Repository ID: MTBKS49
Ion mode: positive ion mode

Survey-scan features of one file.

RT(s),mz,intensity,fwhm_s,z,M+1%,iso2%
1075,225.884,4.4e1,10,-,-,-
1075,480.700,2.8e1,5,-,-,-
1075,277.857,6.2e1,5,-,-,-
1075,294.860,5.8e1,6,-,-,-
1075,177.054,3.5e1,31,-,-,-
1076,241.880,7.3e1,6,-,-,-
1076,252.971,4.5e1,6,-,-,-
1076,142.988,6.0e1,4,-,-,-
1077,365.786,4.9e1,9,-,-,-
1077,114.278,4.7e1,9,-,-,-
1077,330.790,4.2e1,5,-,-,-
1077,382.829,3.8e1,5,-,-,-
1077,226.890,2.8e1,4,-,-,-
1077,486.727,2.8e1,3,-,-,-
1077,114.222,5.7e1,10,-,-,-
1077,122.967,4.9e1,8,-,-,-
1077,270.882,4.6e1,3,-,-,-
1077,213.883,2.9e1,5,-,-,-
1077,342.810,2.8e1,6,-,-,-
1078,131.975,6.5e1,17,-,-,-
1078,114.224,5.5e1,8,-,-,-
1078,306.884,4.8e1,9,-,-,-
1078,260.877,4.6e1,4,-,-,-
1078,230.877,4.6e1,5,-,-,-
1078,264.874,3.7e1,7,-,-,-
1078,217.861,3.7e1,8,-,-,-
1078,572.625,2.7e1,3,-,-,-
1079,110.017,1.1e2,12,-,-,-
1079,361.786,4.6e1,5,-,-,-
1079,405.756,4.5e1,5,-,-,-
1079,250.856,4.3e1,13,-,-,-
1080,408.778,7.9e1,10,-,-,-
1080,289.884,7.7e1,12,-,-,-
1080,478.696,5.7e1,2,-,-,-
1080,288.885,5.2e1,12,-,-,-
1080,487.720,4.2e1,4,-,-,-
1080,267.881,3.6e1,3,-,-,-
1080,625.600,2.9e1,5,-,-,-
1080,564.627,2.8e1,4,-,-,-
1080,343.810,2.6e1,4,-,-,-
1080,363.781,9.1e1,4,-,-,-
1080,294.869,6.6e1,8,-,-,-
1080,126.966,5.5e1,18,-,-,-
1080,318.786,4.7e1,11,-,-,-
1080,276.892,3.8e1,6,-,-,-
1080,714.547,3.1e1,6,-,-,-
1080,145.925,3.0e1,5,-,-,-
1080,638.583,2.3e1,5,-,-,-
1081,244.866,8.3e1,14,-,-,-
1081,285.888,6.6e1,8,-,-,-
1081,247.864,6.0e1,9,-,-,-
1081,275.874,4.4e1,4,-,-,-
1081,472.694,3.4e1,5,-,-,-
1081,366.782,3.3e1,3,-,-,-
1081,201.003,2.5e1,6,-,-,-
1081,223.986,4.3e1,7,-,-,-
1081,477.686,4.2e1,9,-,-,-
1081,500.666,3.1e1,4,-,-,-
1081,388.839,3.0e1,5,-,-,-
1081,657.571,2.7e1,7,-,-,-
1081,704.532,2.4e1,5,-,-,-
1082,147.935,8.7e1,28,-,-,-
1082,304.884,7.8e1,3,-,-,-
1082,398.757,3.9e1,6,-,-,-
1082,576.643,3.2e1,4,-,-,-
1082,136.460,3.2e1,10,-,-,-
1082,623.587,3.2e1,4,-,-,-
1082,293.873,3.0e1,4,-,-,-
1082,666.554,2.8e1,6,-,-,-
1082,653.581,2.5e1,7,-,-,-
1082,739.500,2.3e1,3,-,-,-
1082,156.976,7.9e1,7,-,-,-
1082,297.871,6.2e1,16,-,-,-
1082,131.972,5.0e1,5,-,-,-
1082,499.682,3.8e1,7,-,-,-
1082,572.639,3.2e1,4,-,-,-
1082,648.571,3.0e1,3,-,-,-
1082,724.530,2.5e1,6,-,-,-
1083,478.687,5.5e1,2,-,-,-
1083,385.839,5.1e1,4,-,-,-
1083,519.670,3.4e1,3,-,-,-
1083,715.534,3.3e1,4,-,-,-
1083,612.609,3.2e1,4,-,-,-
1083,100.961,3.1e1,6,-,-,-
1083,481.688,4.5e1,3,-,-,-
1083,407.749,4.2e1,6,-,-,-
1083,662.563,3.2e1,4,-,-,-
1083,607.626,3.0e1,5,-,-,-
1083,703.528,2.4e1,4,-,-,-
1084,302.864,1.1e2,7,-,-,-
1084,263.864,8.6e1,11,-,-,-
1084,255.849,8.4e1,9,-,-,-
1084,384.831,7.5e1,4,-,-,-
1084,398.748,4.8e1,9,-,-,-
1084,573.630,3.1e1,7,-,-,-
1084,509.681,3.0e1,9,-,-,-
1084,422.779,2.9e1,4,-,-,-
1084,706.532,2.6e1,4,-,-,-
1084,513.670,2.6e1,5,-,-,-
1084,619.592,2.5e1,8,-,-,-
